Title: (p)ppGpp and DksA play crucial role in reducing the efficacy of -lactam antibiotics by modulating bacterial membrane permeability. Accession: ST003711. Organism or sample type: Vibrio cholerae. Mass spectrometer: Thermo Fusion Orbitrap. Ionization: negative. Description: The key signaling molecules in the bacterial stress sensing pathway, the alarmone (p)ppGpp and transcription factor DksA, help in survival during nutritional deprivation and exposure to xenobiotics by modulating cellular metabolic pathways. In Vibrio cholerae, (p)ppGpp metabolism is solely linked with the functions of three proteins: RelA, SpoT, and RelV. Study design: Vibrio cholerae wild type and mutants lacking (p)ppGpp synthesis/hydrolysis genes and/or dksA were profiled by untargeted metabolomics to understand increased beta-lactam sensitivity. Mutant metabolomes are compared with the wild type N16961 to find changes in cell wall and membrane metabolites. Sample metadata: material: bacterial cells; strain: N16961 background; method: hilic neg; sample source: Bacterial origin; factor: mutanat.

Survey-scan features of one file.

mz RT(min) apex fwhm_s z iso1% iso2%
556.8029 7.97 5.7e3 32 - - -
590.8023 7.97 5.7e3 51 - - -
412.8178 7.97 5.5e3 94 - - -
112.9991 7.97 5.0e3 78 - - -
92.9278 8.00 3.5e4 136 - - -
434.8646 8.00 1.3e4 53 - - -
556.8866 8.00 8.5e3 66 - - -
220.8873 8.00 7.4e3 80 - - -
242.9854 8.00 7.0e3 138 - - -
470.8416 8.00 5.8e3 44 - - -
214.9495 8.00 5.2e3 57 - - -
98.9667 8.03 4.9e4 30 - - -
278.9293 8.03 4.6e4 230 - - -
117.0192 8.03 2.1e4 266 - - -
450.8963 8.03 8.5e3 94 - - -
280.9274 8.03 7.3e3 142 - - -
372.8644 8.03 6.6e3 35 - - -
346.0560 8.03 6.2e3 67 - - -
572.7773 8.03 6.0e3 99 - - -
382.8864 8.03 5.0e3 23 - - -
94.9249 8.09 2.3e4 138 - - -
416.8989 8.09 9.0e3 41 - - -
392.8545 8.09 8.1e3 60 - - -
134.8647 8.09 7.0e3 48 - - -
194.9466 8.12 1.7e4 186 - - -
115.0035 8.12 1.4e4 96 - - -
241.1811 8.12 5.8e3 66 - - -
458.9095 8.15 1.1e4 69 - - -
290.8614 8.15 7.8e3 78 - - -
494.8862 8.15 6.5e3 48 - - -
362.8909 8.15 5.0e3 23 - - -
98.9667 8.18 5.0e4 14 - - -
412.8829 8.18 8.4e3 85 - - -
154.9281 8.18 7.6e3 67 - - -
510.7948 8.18 7.1e3 32 - - -
473.2183 8.21 1.3e4 133 1 27 -
532.8418 8.21 1.0e4 87 - - -
588.8087 8.21 5.5e3 57 - - -
147.0297 8.21 5.3e3 60 - - -
498.8447 8.21 5.1e3 51 - - -
376.9063 8.26 2.3e4 707 - - -
229.0120 8.26 7.5e3 89 - - -
134.8945 8.29 2.9e4 62 - - -
159.1138 8.29 1.1e4 9 - - -
232.8374 8.29 7.5e3 53 - - -
169.0869 8.29 5.4e3 46 - - -
406.9495 8.29 4.9e3 58 - - -
130.0872 8.32 2.7e4 455 - - -
212.8741 8.32 8.3e3 165 - - -
490.8315 8.32 8.0e3 57 - - -
89.0242 8.35 5.5e4 73 - - -
256.8821 8.35 1.1e4 181 - - -
630.8193 8.35 9.0e3 30 - - -
388.8385 8.35 8.1e3 76 - - -
426.8518 8.35 5.6e3 106 - - -
280.8876 8.35 5.2e3 39 - - -
334.8958 8.38 1.6e4 235 - - -
246.8716 8.38 6.8e3 147 - - -
141.0919 8.38 6.2e3 253 - - -
236.9713 8.38 5.9e3 78 - - -
486.8156 8.38 5.7e3 135 - - -
508.7976 8.38 5.3e3 41 - - -
314.9058 8.41 1.0e4 60 - - -
328.8748 8.41 6.8e3 53 - - -
654.8639 8.41 5.0e3 126 - - -
254.8848 8.44 2.8e4 259 - - -
230.8403 8.44 1.0e4 172 - - -
306.8353 8.44 7.2e3 159 - - -
510.8601 8.44 7.0e3 89 - - -
514.8760 8.44 5.4e3 76 - - -
135.0310 8.44 5.3e3 87 - - -
488.8131 8.44 4.9e3 28 - - -
279.2331 8.47 7.2e3 43 - - -
222.7910 8.47 5.8e3 34 - - -
108.0212 8.47 5.5e3 25 - - -
241.2174 8.50 1.2e4 326 - - -
378.9045 8.50 7.1e3 44 - - -
243.0754 8.53 2.2e4 11 - - -
227.1014 8.53 1.6e4 12 - - -
219.0309 8.53 1.1e4 9 - - -
194.9058 8.53 5.5e3 103 - - -
203.0569 8.56 9.0e3 12 - - -
246.0499 8.56 6.4e3 12 - - -
230.0760 8.56 5.9e3 9 - - -
227.9829 8.56 4.9e3 71 - - -
98.9667 8.59 5.3e4 14 - - -
255.1076 8.59 1.7e4 14 - - -
131.0824 8.62 4.1e4 25 - - -
247.0371 8.62 1.2e4 14 - - -
129.0192 8.62 6.1e3 239 - - -
271.0816 8.65 1.8e4 14 - - -
231.0631 8.65 7.5e3 12 - - -
248.8688 8.65 5.1e3 60 - - -
158.0821 8.68 5.3e3 186 - - -
178.8429 8.71 1.8e4 120 - - -
191.0197 8.71 7.5e3 129 - - -
107.0249 8.71 5.4e3 115 - - -
352.2132 8.71 5.1e3 115 - - -
143.0712 8.74 3.2e4 58 - - -
87.0449 8.74 6.7e3 138 - - -
215.0328 8.74 5.3e3 96 - - -
310.8513 8.77 1.2e4 172 - - -
213.1860 8.77 5.7e3 94 - - -
588.7514 8.77 5.1e3 23 - - -
270.2158 8.83 4.9e3 129 - - -
98.9667 8.85 5.1e4 9 - - -
176.8433 8.85 1.6e4 377 - - -
170.9021 8.85 1.1e4 87 - - -
330.8798 8.85 8.9e3 202 - - -
87.0198 8.85 5.3e3 64 - - -
312.9268 8.85 4.9e3 57 - - -
312.8488 8.88 6.7e3 172 - - -
336.9712 8.91 5.1e3 19 - - -
98.9667 8.97 5.1e4 11 - - -
330.8147 8.97 9.3e3 152 - - -
272.9135 8.97 5.4e3 175 - - -
161.9445 8.97 5.3e3 184 - - -
165.0192 9.00 2.5e4 727 - - -
318.8644 9.00 8.8e3 115 - - -
392.7971 9.00 5.6e3 158 - - -
352.9971 9.00 5.0e3 46 - - -
416.8413 9.03 8.3e3 69 - - -
85.0293 9.06 5.4e3 111 - - -
336.8937 9.06 5.0e3 172 - - -
134.0471 9.09 3.8e4 126 - - -
390.2946 9.09 5.2e3 108 - - -
158.9700 9.12 3.3e4 97 - - -
450.8386 9.12 1.4e4 271 - - -
474.8834 9.12 1.3e4 357 - - -
98.9667 9.15 5.0e4 12 - - -
352.8619 9.15 2.6e4 558 - - -
426.7942 9.15 8.1e3 103 - - -
322.8015 9.15 6.0e3 74 - - -
127.0399 9.15 5.0e3 73 - - -
125.8992 9.15 5.0e3 112 - - -
106.0409 9.18 1.4e4 101 - - -
468.8679 9.18 6.0e3 303 - - -
326.1109 9.18 5.9e3 71 - - -
248.8687 9.18 5.2e3 53 - - -
185.1546 9.30 6.8e3 136 - - -
432.8728 9.33 9.0e3 232 - - -
490.7743 9.33 7.2e3 28 - - -
98.9667 9.39 4.9e4 9 - - -
180.0877 9.39 6.0e3 174 - - -
236.9713 9.39 5.4e3 398 - - -
514.8186 9.45 5.5e3 154 - - -
354.8594 9.47 1.2e4 310 - - -
113.0242 9.47 8.9e3 179 - - -
524.7716 9.47 7.5e3 87 - - -
180.8399 9.50 8.8e3 46 - - -
173.1182 9.50 6.3e3 216 - - -
135.8946 9.50 5.3e3 96 - - -
225.1861 9.53 6.9e3 198 - - -
205.1598 9.59 7.3e3 221 - - -
420.2508 9.59 5.2e3 168 - - -
254.9422 9.59 5.1e3 85 - - -
392.9378 9.62 1.3e4 609 - - -
404.8124 9.62 6.2e3 266 - - -
98.9667 9.65 5.6e4 14 - - -
428.8568 9.71 7.9e3 149 - - -
372.8127 9.71 6.8e3 25 - - -
158.0902 9.71 5.1e3 11 - - -
141.0555 9.71 5.0e3 143 - - -
370.8907 9.74 7.6e3 214 - - -
191.1077 9.77 6.8e3 158 - - -
452.8183 9.77 5.4e3 39 - - -
648.7907 9.77 5.1e3 37 - - -
352.8678 9.77 5.1e3 197 - - -
506.8055 9.80 8.5e3 57 - - -
210.9316 9.80 5.4e3 60 - - -
272.8381 9.83 5.6e3 227 - - -
334.8384 9.86 1.1e4 248 - - -
452.8366 9.89 8.5e3 227 - - -
270.9161 9.92 1.2e4 434 - - -
378.8856 9.92 7.8e3 154 - - -
220.7929 9.92 5.3e3 101 - - -
167.0713 9.92 5.1e3 66 - - -
390.2946 9.92 5.0e3 35 - - -
265.1481 9.95 5.9e3 211 - - -
143.0712 9.98 3.1e4 58 - - -
112.9991 9.98 5.6e3 55 - - -
108.0205 9.98 5.1e3 39 - - -
410.8263 9.98 5.0e3 111 - - -
312.1723 10.01 7.9e3 218 - - -
344.8487 10.09 8.4e3 248 - - -
624.7466 10.18 6.5e3 200 - - -
311.1688 10.21 3.5e4 384 - - -
339.2001 10.21 6.0e3 57 - - -
115.0399 10.24 3.9e4 161 - - -
227.1653 10.24 5.3e3 27 - - -
143.0712 10.27 3.4e4 46 - - -
178.8404 10.30 1.1e4 34 - - -
173.0818 10.30 5.3e3 99 - - -
101.0242 10.33 4.2e4 11 - - -
133.0141 10.33 4.1e4 12 - - -
158.9700 10.33 3.3e4 69 - - -
380.8895 10.36 5.6e3 73 - - -
338.8935 10.36 5.3e3 111 - - -
436.8706 10.36 5.1e3 97 - - -
490.8316 10.39 5.2e3 35 - - -
326.1879 10.42 5.5e3 294 - - -
134.9444 10.42 5.4e3 57 - - -
320.7469 10.42 5.2e3 87 - - -
133.0141 10.45 4.6e4 12 - - -
368.8931 10.45 1.5e4 397 - - -
326.1109 10.45 5.2e3 21 - - -
396.8389 10.45 5.0e3 14 - - -
466.8703 10.51 9.8e3 397 - - -
224.7904 10.51 5.2e3 39 - - -
98.9667 10.54 4.9e4 11 - - -
490.9148 10.54 8.7e3 225 - - -
638.7230 10.54 6.5e3 32 - - -
502.7897 10.54 5.1e3 159 - - -
622.7495 10.57 7.2e3 37 - - -
336.9712 10.57 6.5e3 94 - - -
322.7441 10.57 6.1e3 209 - - -
125.8993 10.57 5.0e3 74 - - -
158.9700 10.60 3.2e4 16 - - -
171.0661 10.63 6.2e3 60 - - -
670.8378 10.63 5.9e3 117 - - -
346.9283 10.63 5.3e3 253 - - -
604.7827 10.63 5.3e3 135 - - -
133.0141 10.66 4.4e4 12 - - -
129.0556 10.68 3.2e4 62 - - -
269.2124 10.68 2.3e4 750 - - -
526.7689 10.68 9.4e3 65 - - -
108.9018 10.71 5.3e4 165 - - -
325.1845 10.71 2.4e4 336 - - -
136.9225 10.71 5.4e3 158 - - -
98.9667 10.74 5.5e4 16 - - -
110.0358 10.74 7.5e3 23 - - -
254.8907 10.74 6.6e3 60 - - -
662.7674 10.74 6.1e3 136 - - -
96.9599 10.74 5.6e3 145 - - -
162.9398 10.74 5.4e3 326 - - -
147.0297 10.77 5.3e3 49 - - -
404.7472 10.77 5.1e3 42 - - -
297.1532 10.80 1.7e4 324 - - -
572.8605 10.80 1.1e4 315 - - -
530.8500 10.83 5.8e3 179 - - -
640.7208 10.83 4.9e3 12 - - -
143.9784 10.89 5.7e3 220 - - -
267.1968 10.89 5.3e3 78 - - -
98.9667 10.92 5.5e4 19 - - -
400.7579 10.95 5.3e3 124 - - -
85.0293 10.95 5.2e3 187 - - -
514.8188 11.01 6.4e3 14 - - -
164.0208 11.04 5.8e3 129 - - -
408.8284 11.07 8.9e3 241 - - -
346.8460 11.07 7.3e3 227 - - -
444.8233 11.07 6.8e3 227 - - -
135.0310 11.10 6.0e3 16 - - -
392.7971 11.10 6.0e3 154 - - -
378.8647 11.21 5.0e3 81 - - -
220.7929 11.24 4.9e3 88 - - -
492.8369 11.27 7.2e3 129 - - -
135.0309 11.27 5.8e3 11 - - -
94.0296 11.36 5.1e3 62 - - -
101.0242 11.42 4.7e4 110 - - -
326.1109 11.42 5.1e3 140 - - -
352.2132 11.42 5.0e3 145 - - -
530.7927 11.45 5.4e3 113 - - -
384.7839 11.45 5.3e3 166 - - -
98.9667 11.48 5.0e4 32 - - -
236.8612 11.48 1.0e4 280 - - -
566.7696 11.48 5.5e3 69 - - -
468.8105 11.54 1.1e4 518 - - -
154.9472 11.54 5.7e3 211 - - -
278.9867 11.54 5.0e3 55 - - -
564.7900 11.57 1.1e4 243 - - -
522.7795 11.57 5.5e3 103 - - -
250.9818 11.57 4.9e3 12 - - -
228.8481 11.60 9.6e3 225 - - -
442.8259 11.60 7.6e3 41 - - -
174.9924 11.63 2.9e4 207 - - -
550.7956 11.72 5.1e3 78 - - -
177.0920 11.75 5.8e3 308 - - -
169.8771 11.81 1.9e4 341 - - -
492.8556 11.81 5.0e3 87 - - -
145.0505 11.84 6.9e3 20 - - -
158.0821 11.84 5.7e3 199 - - -
125.8998 11.84 4.9e3 96 - - -
588.7513 11.87 5.1e3 176 - - -
136.9414 11.87 5.0e3 244 - - -
622.7502 11.87 5.0e3 41 - - -
98.9667 11.90 4.9e4 28 - - -
143.0712 11.96 3.5e4 36 - - -
272.9135 11.96 5.5e3 73 - - -
548.8158 11.99 1.2e4 243 - - -
80.9166 11.99 7.1e3 347 - - -
420.2507 11.99 5.4e3 115 - - -
135.0310 11.99 4.9e3 53 - - -
215.0099 12.02 7.1e3 206 - - -
109.0406 12.04 1.8e4 355 - - -
482.8443 12.04 9.7e3 113 - - -
502.7244 12.04 5.1e3 53 - - -
550.8138 12.07 8.8e3 30 - - -
82.0296 12.07 5.0e3 34 - - -
133.9496 12.10 5.7e3 72 - - -
133.0141 12.22 2.8e4 16 - - -
265.1481 12.28 5.9e3 102 - - -
384.7840 12.28 5.1e3 69 - - -
129.0556 12.31 3.6e4 69 - - -
155.0712 12.31 5.2e3 62 - - -
267.1968 12.31 4.9e3 83 - - -
133.0141 12.34 2.8e4 62 - - -
134.0471 12.37 3.6e4 62 - - -
108.0206 12.37 5.9e3 83 - - -
294.9032 12.39 5.2e4 721 - - -
112.0402 12.39 5.5e3 189 - - -
352.9192 12.42 5.7e3 139 - - -
400.7580 12.42 5.3e3 39 - - -
116.9723 12.45 5.6e4 30 - - -
108.9018 12.48 5.4e4 106 - - -
129.0556 12.48 3.1e4 27 - - -
378.8647 12.48 5.7e3 491 - - -
121.0405 12.48 5.0e3 18 - - -
143.0712 12.51 3.6e4 219 1 9 -
380.8895 12.51 5.2e3 269 - - -
161.0454 12.54 9.5e3 311 - - -
444.8233 12.54 5.2e3 127 - - -
98.9667 12.57 4.9e4 18 - - -
101.0242 12.57 4.5e4 30 - - -
127.0011 12.57 3.9e4 63 - - -
484.8419 12.63 6.1e3 35 - - -
492.8555 12.78 5.1e3 148 - - -
101.0242 12.81 4.5e4 21 - - -
187.0098 12.81 4.9e3 88 - - -
98.9667 12.84 5.3e4 25 - - -
394.8784 12.87 1.0e4 581 - - -
476.8627 12.87 4.9e3 62 - - -
144.0665 12.93 6.7e3 28 - - -
221.0667 12.95 5.0e3 235 - - -
432.8155 12.98 9.0e3 180 - - -
122.0358 12.98 7.3e3 147 - - -
108.9018 13.01 5.4e4 69 - - -
129.0555 13.01 3.6e4 16 - - -
136.0515 13.04 5.9e3 327 - - -
604.7829 13.04 5.3e3 26 - - -
172.9578 13.10 2.5e4 479 - - -
115.0399 13.16 4.0e4 142 - - -
98.9667 13.19 5.0e4 7 - - -
101.0242 13.19 4.4e4 28 - - -
227.9829 13.22 4.9e3 67 - - -
110.8988 13.25 3.6e4 145 - - -
272.8381 13.25 5.7e3 32 - - -
490.7741 13.25 5.2e3 85 - - -
163.0399 13.28 6.3e3 276 - - -
624.7463 13.28 5.3e3 39 - - -
114.0559 13.28 4.9e3 202 - - -
140.0352 13.31 4.9e3 62 - - -
133.0141 13.34 2.3e4 272 - - -
436.8706 13.34 5.8e3 138 - - -
326.1109 13.34 5.5e3 76 - - -
201.0255 13.37 4.2e4 347 - - -
134.0471 13.37 3.7e4 40 - - -
129.0555 13.37 3.4e4 28 - - -
99.0086 13.37 7.6e3 254 - - -
127.0147 13.40 7.4e3 49 - - -
98.9667 13.43 4.8e4 17 - - -
270.2158 13.43 5.6e3 353 - - -
372.8312 13.48 6.5e3 129 - - -
262.9553 13.51 5.4e3 173 - - -
116.9723 13.54 5.8e4 76 - - -
534.8482 13.54 5.3e3 46 - - -
191.1077 13.57 6.0e3 66 - - -
123.0198 13.57 5.0e3 161 - - -
135.0310 13.60 4.9e3 41 - - -
132.9818 13.66 1.1e4 422 - - -
112.9991 13.66 7.0e3 201 - - -
220.9960 13.66 5.2e3 24 - - -
98.9667 13.69 4.6e4 11 - - -
484.8420 13.69 5.4e3 67 - - -
532.8423 13.69 5.2e3 10 - - -
185.1183 13.72 1.5e4 743 - - -
180.8400 13.75 7.9e3 128 - - -
648.7911 13.75 6.7e3 256 - - -
272.9135 13.75 5.1e3 221 - - -
98.9667 13.80 4.9e4 12 - - -
119.0249 13.80 5.6e3 105 - - -
101.0242 13.86 5.1e4 25 - - -
127.0011 13.86 3.5e4 21 - - -
524.7718 13.89 5.6e3 61 - - -
506.7482 13.98 4.9e3 41 - - -
101.0242 14.04 4.7e4 19 - - -
129.0555 14.04 4.0e4 14 - - -
199.1340 14.07 8.9e3 179 - - -
123.0086 14.07 5.5e3 202 - - -
282.2522 14.07 5.3e3 84 - - -
98.9667 14.10 4.9e4 19 - - -
646.7935 14.10 7.2e3 75 - - -
490.7741 14.10 5.8e3 91 - - -
518.6984 14.10 5.5e3 33 - - -
338.7755 14.10 5.1e3 246 - - -
234.9759 14.13 1.2e4 700 - - -
662.7673 14.16 5.5e3 214 - - -
296.9013 14.19 1.3e4 688 - - -
93.0092 14.19 6.4e3 82 - - -
116.9723 14.22 5.7e4 42 - - -
164.0208 14.22 5.3e3 70 - - -
